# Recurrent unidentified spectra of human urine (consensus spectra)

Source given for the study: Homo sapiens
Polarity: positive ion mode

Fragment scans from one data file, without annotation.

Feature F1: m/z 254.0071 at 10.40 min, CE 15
<mz>174.0511 254.0072</mz>
<ab>100 25</ab>

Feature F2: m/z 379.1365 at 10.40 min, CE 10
<mz>378.1463 379.1363</mz>
<ab>1 100</ab>

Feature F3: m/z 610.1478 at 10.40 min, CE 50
<mz>163.0270 177.0426 189.0426 207.0532 233.0689 247.0845 277.0952 321.1215 379.1268 397.0377</mz>
<ab>33 24 48 35 100 29 94 31 27 60</ab>

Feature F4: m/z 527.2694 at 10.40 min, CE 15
<mz>267.1318 283.1267 351.1096 483.2483</mz>
<ab>61 100 5 5</ab>

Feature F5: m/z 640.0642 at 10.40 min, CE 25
<mz>152.0677 232.0249 269.9720 275.9891 287.9827 288.9860 305.9934 310.9987 446.0048 464.0310</mz>
<ab>3 3 6 5 100 3 53 2 3 2</ab>

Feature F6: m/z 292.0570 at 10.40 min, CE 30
<mz>61.0399 110.0595 152.0694 232.0255</mz>
<ab>17 7 100 23</ab>

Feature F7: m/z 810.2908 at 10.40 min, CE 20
<mz>290.1379 291.1413</mz>
<ab>100 9</ab>

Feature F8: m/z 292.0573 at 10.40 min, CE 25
<mz>61.0400 110.0595 152.0694 232.0256</mz>
<ab>17 5 100 42</ab>

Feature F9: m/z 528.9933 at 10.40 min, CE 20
<mz>196.0324 275.9898 276.9930 379.0340 397.0448 447.9956 448.4983 528.9938</mz>
<ab>3 100 5 4 11 2 2 4</ab>

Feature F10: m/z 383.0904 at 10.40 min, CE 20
<mz>134.0590 152.0696 153.0729 174.0517 199.0204 207.0631 207.0989 287.9844 359.9141 377.9251</mz>
<ab>7 100 5 4 2 15 3 4 2 4</ab>

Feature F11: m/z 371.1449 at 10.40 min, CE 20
<mz>134.0591 177.1015 195.1120 269.9739 287.9845 288.9879 305.9952 330.0065 354.0294 371.1450</mz>
<ab>7 4 100 4 32 3 11 13 3 17</ab>

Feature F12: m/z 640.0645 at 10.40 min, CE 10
<mz>152.0677 174.0497 232.0250 275.9891 446.0050 464.0315 482.0418 523.4766 523.9750 640.0637</mz>
<ab>6 3 3 5 17 7 3 3 7 100</ab>
